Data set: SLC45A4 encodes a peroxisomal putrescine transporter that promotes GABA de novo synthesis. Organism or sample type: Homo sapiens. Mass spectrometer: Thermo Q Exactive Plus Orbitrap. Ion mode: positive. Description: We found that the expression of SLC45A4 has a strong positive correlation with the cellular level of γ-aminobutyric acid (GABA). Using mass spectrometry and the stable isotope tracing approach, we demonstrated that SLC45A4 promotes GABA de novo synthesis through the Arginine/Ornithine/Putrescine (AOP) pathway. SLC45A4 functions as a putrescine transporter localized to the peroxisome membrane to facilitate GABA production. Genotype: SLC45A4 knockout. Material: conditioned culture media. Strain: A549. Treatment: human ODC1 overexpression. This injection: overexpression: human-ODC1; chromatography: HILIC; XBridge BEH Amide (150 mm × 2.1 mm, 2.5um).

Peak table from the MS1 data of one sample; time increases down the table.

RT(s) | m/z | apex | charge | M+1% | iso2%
569 | 237.144 | 8.8e4 | - | - | -
569 | 298.150 | 6.4e4 | - | - | -
569 | 85.040 | 4.8e4 | - | - | -
569 | 404.249 | 3.8e4 | - | - | -
569 | 267.195 | 3.7e4 | - | - | -
570 | 201.037 | 4.5e4 | - | - | -
570 | 215.053 | 4.1e4 | - | - | -
570 | 344.207 | 3.7e4 | - | - | -
570 | 245.063 | 4.5e4 | - | - | -
571 | 222.062 | 1.1e5 | - | - | -
571 | 243.064 | 5.5e4 | - | - | -
571 | 240.131 | 4.7e4 | - | - | -
571 | 106.050 | 4.6e4 | - | - | -
571 | 226.165 | 3.9e4 | - | - | -
571 | 249.073 | 1.2e5 | - | - | -
571 | 195.114 | 9.9e4 | - | - | -
571 | 284.870 | 7.9e4 | - | - | -
571 | 344.157 | 6.8e4 | - | - | -
571 | 126.066 | 5.6e4 | - | - | -
571 | 179.118 | 5.2e4 | - | - | -
571 | 341.252 | 4.9e4 | - | - | -
571 | 153.103 | 4.7e4 | - | - | -
571 | 278.211 | 4.5e4 | - | - | -
571 | 131.082 | 4.4e4 | - | - | -
571 | 157.050 | 5.2e4 | - | - | -
571 | 95.024 | 4.2e4 | - | - | -
571 | 284.185 | 4.1e4 | - | - | -
571 | 278.132 | 4.0e4 | - | - | -
571 | 199.046 | 4.0e4 | - | - | -
571 | 168.077 | 3.8e4 | - | - | -
572 | 240.108 | 5.9e4 | - | - | -
572 | 167.107 | 4.6e4 | - | - | -
572 | 228.123 | 3.9e4 | - | - | -
572 | 266.160 | 3.9e4 | - | - | -
572 | 158.096 | 3.8e4 | - | - | -
572 | 294.155 | 1.7e5 | - | - | -
572 | 382.837 | 1.2e5 | - | - | -
572 | 392.264 | 1.2e5 | - | - | -
572 | 294.206 | 1.0e5 | - | - | -
572 | 250.057 | 7.9e4 | - | - | -
572 | 388.342 | 7.2e4 | - | - | -
572 | 238.180 | 6.1e4 | - | - | -
572 | 305.159 | 5.4e4 | - | - | -
572 | 164.092 | 5.2e4 | - | - | -
572 | 184.097 | 5.0e4 | - | - | -
572 | 326.196 | 4.4e4 | - | - | -
572 | 144.934 | 6.7e4 | - | - | -
572 | 188.092 | 5.7e4 | - | - | -
572 | 220.916 | 5.2e4 | - | - | -
572 | 377.882 | 4.6e4 | - | - | -
573 | 196.097 | 6.6e4 | - | - | -
573 | 227.175 | 4.5e4 | - | - | -
573 | 252.977 | 1.1e5 | - | - | -
573 | 227.128 | 5.1e4 | - | - | -
573 | 432.859 | 4.6e4 | - | - | -
573 | 112.076 | 4.5e4 | - | - | -
573 | 103.039 | 4.4e4 | - | - | -
573 | 235.951 | 4.2e4 | - | - | -
573 | 180.087 | 4.1e4 | - | - | -
573 | 154.123 | 4.0e4 | - | - | -
574 | 406.280 | 1.2e5 | - | - | -
574 | 278.862 | 1.2e5 | - | - | -
574 | 371.316 | 1.0e5 | - | - | -
574 | 240.906 | 8.8e4 | - | - | -
574 | 437.815 | 5.9e4 | - | - | -
574 | 256.154 | 4.6e4 | - | - | -
574 | 237.133 | 4.4e4 | - | - | -
574 | 272.258 | 3.7e4 | - | - | -
574 | 293.098 | 3.7e4 | - | - | -
574 | 183.051 | 1.3e5 | - | - | -
574 | 133.028 | 6.7e4 | - | - | -
574 | 302.269 | 4.3e4 | - | - | -
575 | 125.071 | 1.7e5 | - | - | -
575 | 297.217 | 1.2e5 | - | - | -
575 | 399.250 | 7.7e4 | - | - | -
575 | 240.181 | 5.0e4 | - | - | -
575 | 182.081 | 4.9e4 | - | - | -
575 | 198.062 | 4.8e4 | - | - | -
575 | 185.081 | 4.7e4 | - | - | -
575 | 203.092 | 4.4e4 | - | - | -
575 | 197.128 | 3.9e4 | - | - | -
575 | 442.770 | 3.8e4 | - | - | -
575 | 185.117 | 3.7e4 | - | - | -
575 | 184.035 | 9.3e4 | - | - | -
575 | 259.154 | 7.7e4 | - | - | -
575 | 138.030 | 7.6e4 | - | - | -
575 | 237.159 | 5.6e4 | - | - | -
575 | 276.196 | 5.1e4 | - | - | -
575 | 262.165 | 4.0e4 | - | - | -
575 | 76.076 | 3.7e4 | - | - | -
575 | 315.123 | 1.3e5 | - | - | -
575 | 419.316 | 6.9e4 | - | - | -
575 | 226.144 | 6.3e4 | - | - | -
575 | 264.884 | 5.5e4 | - | - | -
575 | 244.227 | 4.8e4 | - | - | -
575 | 206.102 | 4.6e4 | - | - | -
575 | 113.054 | 4.5e4 | - | - | -
575 | 256.264 | 4.4e4 | - | - | -
575 | 222.149 | 4.1e4 | - | - | -
575 | 327.994 | 3.9e4 | - | - | -
575 | 150.076 | 3.9e4 | - | - | -
575 | 154.086 | 3.7e4 | - | - | -
576 | 158.913 | 1.3e5 | - | - | -
576 | 140.045 | 9.1e4 | - | - | -
576 | 442.147 | 6.6e4 | - | - | -
576 | 170.137 | 6.5e4 | - | - | -
576 | 191.091 | 4.7e4 | - | - | -
576 | 169.086 | 3.9e4 | - | - | -
576 | 148.080 | 4.3e4 | - | - | -
576 | 162.113 | 3.7e4 | - | - | -
577 | 183.077 | 4.5e4 | - | - | -
577 | 231.063 | 1.9e5 | - | - | -
577 | 210.113 | 5.2e4 | - | - | -
577 | 168.066 | 4.3e4 | - | - | -
577 | 97.065 | 4.2e4 | - | - | -
578 | 200.128 | 1.6e5 | - | - | -
578 | 231.098 | 5.4e4 | - | - | -
578 | 213.087 | 5.2e4 | - | - | -
578 | 142.086 | 4.5e4 | - | - | -
578 | 384.795 | 3.7e4 | - | - | -
578 | 200.201 | 3.7e4 | - | - | -
578 | 206.139 | 1.1e5 | - | - | -
578 | 298.101 | 1.9e5 | - | - | -
578 | 203.068 | 1.8e5 | - | - | -
578 | 158.056 | 6.2e4 | - | - | -
578 | 131.057 | 4.8e4 | - | - | -
578 | 173.067 | 3.9e4 | - | - | -
578 | 180.894 | 3.7e4 | - | - | -
580 | 264.846 | 9.4e4 | - | - | -
580 | 287.110 | 4.4e4 | - | - | -
580 | 89.048 | 4.0e4 | - | - | -
580 | 175.108 | 4.0e4 | - | - | -
580 | 253.079 | 5.6e4 | - | - | -
580 | 204.123 | 3.7e4 | - | - | -
580 | 201.037 | 5.7e4 | - | - | -
580 | 198.113 | 4.7e4 | - | - | -
581 | 206.067 | 5.5e4 | - | - | -
581 | 162.076 | 1.0e5 | - | - | -
582 | 198.185 | 4.3e4 | - | - | -
582 | 344.207 | 3.7e4 | - | - | -
583 | 203.151 | 3.9e4 | - | - | -
584 | 124.097 | 3.9e4 | - | - | -
584 | 264.144 | 3.8e4 | - | - | -
584 | 227.128 | 3.7e4 | - | - | -
584 | 114.067 | 4.0e4 | - | - | -
584 | 302.196 | 3.9e4 | - | - | -
584 | 268.175 | 3.8e4 | - | - | -
584 | 274.959 | 4.0e4 | - | - | -
585 | 185.165 | 3.8e4 | - | - | -
585 | 205.143 | 4.8e4 | - | - | -
585 | 481.317 | 4.2e4 | - | - | -
585 | 84.056 | 4.2e4 | - | - | -
585 | 540.330 | 4.1e4 | - | - | -
585 | 215.053 | 3.8e4 | - | - | -
585 | 230.079 | 1.3e5 | - | - | -
586 | 134.118 | 3.7e4 | - | - | -
586 | 173.067 | 3.7e4 | - | - | -
586 | 194.154 | 6.4e4 | - | - | -
587 | 157.080 | 4.9e4 | - | - | -
587 | 174.149 | 4.8e4 | - | - | -
587 | 268.176 | 4.2e4 | - | - | -
587 | 584.356 | 3.8e4 | - | - | -
587 | 328.212 | 4.5e4 | - | - | -
587 | 271.079 | 5.1e4 | - | - | -
587 | 344.207 | 4.6e4 | - | - | -
587 | 402.117 | 3.9e4 | - | - | -
588 | 183.113 | 4.0e4 | - | - | -
589 | 240.180 | 4.7e4 | - | - | -
589 | 138.066 | 4.0e4 | - | - | -
590 | 309.217 | 4.1e4 | - | - | -
590 | 385.210 | 3.9e4 | - | - | -
590 | 200.201 | 3.9e4 | - | - | -
590 | 540.331 | 3.7e4 | - | - | -
591 | 97.065 | 4.0e4 | - | - | -
591 | 338.108 | 4.9e4 | - | - | -
591 | 230.139 | 4.2e4 | - | - | -
591 | 318.264 | 3.8e4 | - | - | -
591 | 220.044 | 3.8e4 | - | - | -
591 | 267.120 | 3.8e4 | - | - | -
592 | 213.160 | 4.2e4 | - | - | -
592 | 239.089 | 8.6e4 | - | - | -
593 | 192.138 | 4.2e4 | - | - | -
593 | 259.105 | 4.1e4 | - | - | -
593 | 157.170 | 4.0e4 | - | - | -
593 | 205.143 | 4.0e4 | - | - | -
594 | 209.078 | 4.7e4 | - | - | -
595 | 404.249 | 3.7e4 | - | - | -
595 | 264.060 | 7.7e4 | - | - | -
595 | 177.038 | 3.8e4 | - | - | -
596 | 326.254 | 6.0e4 | - | - | -
596 | 126.092 | 3.7e4 | - | - | -
597 | 350.327 | 3.8e4 | - | - | -
597 | 159.113 | 4.8e4 | - | - | -
598 | 124.097 | 3.9e4 | - | - | -
598 | 184.889 | 6.3e4 | - | - | -
598 | 540.330 | 4.0e4 | - | - | -
599 | 227.175 | 4.1e4 | - | - | -
600 | 299.110 | 1.3e5 | - | - | -
600 | 203.934 | 6.8e4 | - | - | -
600 | 185.165 | 3.8e4 | - | - | -
